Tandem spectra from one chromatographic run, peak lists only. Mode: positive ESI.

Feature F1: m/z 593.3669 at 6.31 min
Top, > 50 %: 417.3394. High, 20–50 %: 399.3253,418.3420,462.2686. Mid, 5–20 %: 160.0412,337.2526,381.3212,400.3296,480.2756,498.2920.

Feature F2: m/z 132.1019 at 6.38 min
Top, > 50 %: 86.0953,132.1003. Mid, 5–20 %: 85.9434,88.0335,97.0269,104.0105,115.9644,116.0289,121.9709,122.0173.

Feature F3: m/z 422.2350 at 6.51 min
Top, > 50 %: 121.0963,161.1279,285.2395,317.1936,405.2600,420.2723. High, 20–50 %: 107.0833,133.1009,318.2359,331.1908.

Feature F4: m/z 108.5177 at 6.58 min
Top, > 50 %: 98.5122. High, 20–50 %: 87.0044. Mid, 5–20 %: 86.5045,89.5012,96.0085,97.5150,106.0201.

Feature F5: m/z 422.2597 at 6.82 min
Top, > 50 %: 79.0392,84.0804,109.1002,149.0976,245.1572,333.2493,389.2696,404.1863,405.2301,420.3103.

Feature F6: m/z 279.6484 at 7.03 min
Top, > 50 %: 240.0988. High, 20–50 %: 86.0957,125.0004,181.0256,184.0742,213.9565. Mid, 5–20 %: 104.1060,172.9541,241.1038,252.2654.

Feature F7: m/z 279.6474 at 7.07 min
Top, > 50 %: 184.0746,240.0987. High, 20–50 %: 271.9810. Mid, 5–20 %: 172.9565,188.9243,198.9673,209.1512,216.9798,220.2671,264.2769.

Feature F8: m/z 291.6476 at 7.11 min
Top, > 50 %: 184.0736,240.1006. High, 20–50 %: 104.1045,125.0004,180.9589,198.9662. Mid, 5–20 %: 95.0863,228.9807,241.1051,262.1112.

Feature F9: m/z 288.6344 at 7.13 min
Top, > 50 %: 86.0957,124.9992,184.0746,240.0959. High, 20–50 %: 130.9974,182.0398,189.0054,205.0531,214.9405,216.9807.

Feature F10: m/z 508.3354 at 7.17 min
Top, > 50 %: 184.0743,508.3382. Mid, 5–20 %: 185.0777,325.2718,337.2773,490.3227,505.3047,506.3399. Low, ≤ 5 %: 124.9983,323.2626.

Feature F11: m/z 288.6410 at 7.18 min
Top, > 50 %: 184.0729,240.0996. High, 20–50 %: 104.1069,188.9236,214.9416,255.9988,260.0010,274.0189. Mid, 5–20 %: 86.0928,259.0052.

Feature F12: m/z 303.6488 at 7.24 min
Top, > 50 %: 284.2965. High, 20–50 %: 184.0744,240.0922,266.2834. Mid, 5–20 %: 142.9862,217.0676,228.9787,254.2842,285.2962,294.1122.

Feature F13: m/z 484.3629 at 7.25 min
Top, > 50 %: 484.3618. Mid, 5–20 %: 85.0277,121.1000,184.0753,277.2159,482.3179. Low, ≤ 5 %: 104.1078,278.2179,379.2474,482.2468.

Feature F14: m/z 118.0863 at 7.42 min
Top, > 50 %: 118.0858. Mid, 5–20 %: 116.9726,117.0734,117.9564,117.9737.

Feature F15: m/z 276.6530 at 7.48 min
Top, > 50 %: 93.0716,139.1107,148.0820,167.0838,180.9483,195.1352,201.1035,209.1594,212.9170,261.2165.

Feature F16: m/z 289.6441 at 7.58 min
Top, > 50 %: 240.1010. High, 20–50 %: 184.0728,256.0003. Mid, 5–20 %: 181.0288,198.9730,198.9985,214.9455,265.2535,268.1554,272.0045.

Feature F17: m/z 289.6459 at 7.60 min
Top, > 50 %: 240.0984. High, 20–50 %: 125.0000,181.0246,184.0723,277.1545. Mid, 5–20 %: 104.1070,199.9434,256.0026,257.0060,265.2485.

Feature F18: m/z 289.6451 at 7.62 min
Top, > 50 %: 240.1021. High, 20–50 %: 277.1538. Mid, 5–20 %: 104.1077,118.9210,124.9975,184.0750,187.0304,205.9912,265.2533,274.0284.

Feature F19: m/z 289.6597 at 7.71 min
Top, > 50 %: 240.1004. High, 20–50 %: 184.0777. Mid, 5–20 %: 104.1089,125.0011,185.0114,189.0087,237.0913,256.0046,258.0160,274.0070.

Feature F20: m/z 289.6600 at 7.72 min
Top, > 50 %: 184.0715,240.1006. High, 20–50 %: 196.9271,214.9430,256.0019. Mid, 5–20 %: 135.1153,175.0008,188.9235,273.9769,274.0108.

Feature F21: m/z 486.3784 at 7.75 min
Top, > 50 %: 313.2729,486.3778. High, 20–50 %: 314.2784. Mid, 5–20 %: 85.0270,173.0236,315.2564,449.2664,467.2766,483.3646,484.3624.

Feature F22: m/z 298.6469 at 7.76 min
Top, > 50 %: 104.1091,121.0985,125.1328,151.1220,198.9693,240.1040,245.2299,257.1550,280.8495,282.2836.

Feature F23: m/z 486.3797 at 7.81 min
Top, > 50 %: 313.2740,486.3794. High, 20–50 %: 314.2812. Mid, 5–20 %: 122.0246,164.0393,277.2124,323.2646,359.2599,483.3640,484.3644.

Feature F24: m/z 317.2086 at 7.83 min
Top, > 50 %: 317.2070. Mid, 5–20 %: 154.0568,184.0760,258.0284,269.9665,282.2874,283.1245,315.1802,315.2166,315.6593.

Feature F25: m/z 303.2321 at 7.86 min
Top, > 50 %: 303.2316. High, 20–50 %: 135.0841,184.0711,197.1309,233.1496,240.1033. Mid, 5–20 %: 95.0853,104.1100,145.1020,161.1344.

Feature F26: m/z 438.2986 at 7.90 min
Top, > 50 %: 311.2597,438.3009. High, 20–50 %: 127.0151,266.2851,312.2630,436.3475. Mid, 5–20 %: 109.1022,177.1329,284.2896,419.2672.

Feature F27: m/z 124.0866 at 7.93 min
Top, > 50 %: 124.0881. Mid, 5–20 %: 84.9623.

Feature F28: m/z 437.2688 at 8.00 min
Top, > 50 %: 311.2579. High, 20–50 %: 98.9850,183.0417,197.0789,312.2643,419.2482,435.3199. Mid, 5–20 %: 123.1189,155.0148,266.2809.

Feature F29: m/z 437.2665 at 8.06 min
Top, > 50 %: 311.2564. High, 20–50 %: 183.0411,312.2655,435.3167. Mid, 5–20 %: 164.0353,266.2815,267.2929,284.2197,417.2934,419.2370.

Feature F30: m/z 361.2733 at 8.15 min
Top, > 50 %: 361.2770. High, 20–50 %: 81.0715,123.0873,129.0536,133.1031,171.1175,305.2536,338.6691. Mid, 5–20 %: 279.1474,353.2174.

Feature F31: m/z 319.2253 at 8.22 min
Top, > 50 %: 319.2242. Mid, 5–20 %: 143.1065,196.9302,217.0229,233.2266,269.1830,273.0550,300.1404,300.2869,317.2048.

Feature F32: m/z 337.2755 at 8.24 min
Top, > 50 %: 337.2742. Mid, 5–20 %: 79.0549,118.0648,147.1167,239.0285,294.8810,327.6996,335.3492. Low, ≤ 5 %: 95.0855,174.0205.

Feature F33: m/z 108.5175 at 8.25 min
Top, > 50 %: 98.5115. High, 20–50 %: 87.0036. Mid, 5–20 %: 99.5127,104.0399. Low, ≤ 5 %: 96.5169.

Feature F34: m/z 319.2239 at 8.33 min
Top, > 50 %: 319.2234. Mid, 5–20 %: 85.0988,118.0732,161.1351,215.0720,225.0439,256.0267,270.0516,280.2415,308.6628.

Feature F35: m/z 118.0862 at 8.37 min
Top, > 50 %: 118.0867. Mid, 5–20 %: 97.0116.

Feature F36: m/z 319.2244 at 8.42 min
Top, > 50 %: 319.2220. Mid, 5–20 %: 132.0877,151.1146,152.1392,201.1676,227.1835,287.6834,315.6925,317.2020,317.2688.

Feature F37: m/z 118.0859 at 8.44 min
Top, > 50 %: 118.0875. High, 20–50 %: 117.9576. Mid, 5–20 %: 116.9691,117.0756,118.0351.

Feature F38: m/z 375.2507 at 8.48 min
Top, > 50 %: 375.2510. Mid, 5–20 %: 187.1595,201.1629,233.2290,251.1922,257.1940,265.7030,267.2157,285.2231,332.7309.

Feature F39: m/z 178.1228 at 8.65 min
Top, > 50 %: 178.1244. Mid, 5–20 %: 119.0502. Low, ≤ 5 %: 91.0408,114.9742,123.1211,159.9419,163.0190,163.0995.

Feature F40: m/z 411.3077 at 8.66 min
Top, > 50 %: 411.3076. Mid, 5–20 %: 365.2924,409.2521. Low, ≤ 5 %: 130.0835,154.0742,192.1706,205.0118,265.2490,329.2082,362.2638.

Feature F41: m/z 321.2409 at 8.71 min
Top, > 50 %: 321.2374. High, 20–50 %: 305.2450,319.2193. Mid, 5–20 %: 137.1385,147.1271,153.1290,155.0100,160.9876,207.1733,236.1077.

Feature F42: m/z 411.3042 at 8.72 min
Top, > 50 %: 411.3064. Mid, 5–20 %: 119.0875,140.9944,148.0678,177.1650,201.1661,223.1676,269.0947,372.7644,409.2268.

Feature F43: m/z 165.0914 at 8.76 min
Top, > 50 %: 165.0906. Mid, 5–20 %: 102.9630,110.1016,119.0809,120.0812,137.0929,138.0965,138.1090,141.9742. Low, ≤ 5 %: 109.0993.

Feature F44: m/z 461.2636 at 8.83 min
Top, > 50 %: 461.2633. High, 20–50 %: 337.2758. Mid, 5–20 %: 148.9967,155.0106,223.0355,313.2739,339.2877,427.3188,445.3471,459.3058.

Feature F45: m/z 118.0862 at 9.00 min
Top, > 50 %: 118.0859. Mid, 5–20 %: 94.9428.

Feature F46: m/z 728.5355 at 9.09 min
Top, > 50 %: 377.2670. High, 20–50 %: 374.2606,551.3970. Mid, 5–20 %: 184.0746,197.1211,337.2043,374.7589,378.2720,551.8954,552.3983.

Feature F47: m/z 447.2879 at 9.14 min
Top, > 50 %: 155.0090,183.0426. High, 20–50 %: 177.0525,325.2679,377.2724,429.3375,445.3438. Mid, 5–20 %: 98.9819,125.0941,444.3553.

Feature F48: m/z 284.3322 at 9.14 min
Top, > 50 %: 284.3313. Mid, 5–20 %: 79.0243,89.0554,110.1062,123.1155,139.0078,140.0299,161.0926,173.1313,242.2471.

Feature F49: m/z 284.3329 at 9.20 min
Top, > 50 %: 284.3298. Mid, 5–20 %: 87.0791,109.1024,115.0764,135.1212,139.1147,165.1524,219.2160,231.0740,237.2224.

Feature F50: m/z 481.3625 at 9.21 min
Top, > 50 %: 481.3662. High, 20–50 %: 341.3026,479.3484. Mid, 5–20 %: 95.0839,126.0260,163.1136,199.1476,339.2873,463.3438,464.2813.

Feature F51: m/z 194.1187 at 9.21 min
Top, > 50 %: 194.1185. High, 20–50 %: 135.0462. Mid, 5–20 %: 107.0836,124.0849,134.0728,152.1177,153.0969,167.0299,176.0600.

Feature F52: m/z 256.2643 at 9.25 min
Top, > 50 %: 256.2616. Mid, 5–20 %: 139.1176,217.0791,239.1023. Low, ≤ 5 %: 75.0631,117.0543,126.9872,146.0799,150.0745,237.2282.

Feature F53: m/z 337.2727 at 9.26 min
Top, > 50 %: 83.0808,95.0846,108.0911,133.1040,135.1219,206.1334,227.1403,263.2024,335.2820. High, 20–50 %: 282.1872.

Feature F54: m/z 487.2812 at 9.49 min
Top, > 50 %: 485.3257,487.2841. Mid, 5–20 %: 148.9947,151.1526,189.0874,197.0788,277.2173,279.2404,485.1090,485.2431.

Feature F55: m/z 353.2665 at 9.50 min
Top, > 50 %: 353.2689. High, 20–50 %: 123.1232,184.0725,245.2227,263.2365. Mid, 5–20 %: 121.0976,202.1712,264.2711,265.2515,337.2759.

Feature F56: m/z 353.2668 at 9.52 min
Top, > 50 %: 353.2650. High, 20–50 %: 184.0734,263.2398. Mid, 5–20 %: 90.0513,155.0023,233.1246,245.2274,264.2639,334.1267,343.2847.

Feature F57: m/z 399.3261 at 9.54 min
Top, > 50 %: 399.3224. High, 20–50 %: 157.1018,261.2222,269.1936. Mid, 5–20 %: 93.0675,146.0802,169.0985,173.1313,281.0139,397.1918.

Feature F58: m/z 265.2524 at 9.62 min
Top, > 50 %: 265.2548. Mid, 5–20 %: 81.0720,95.0870,121.1013,135.1138,149.1309,153.1706,163.1439,164.9897,166.9830.

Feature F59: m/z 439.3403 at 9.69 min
Top, > 50 %: 439.3390. Low, ≤ 5 %: 161.1319,171.1239,183.0464,231.2160,289.2245,293.1700,305.2462,325.2928,395.3271.

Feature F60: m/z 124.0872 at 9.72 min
Top, > 50 %: 124.0856. Mid, 5–20 %: 98.0591.

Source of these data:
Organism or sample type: Mus musculus
Mass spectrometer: maXis
Preparation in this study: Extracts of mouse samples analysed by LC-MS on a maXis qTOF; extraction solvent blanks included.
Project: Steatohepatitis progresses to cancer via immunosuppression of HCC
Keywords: HCC, NAFLD, NASH
Accession: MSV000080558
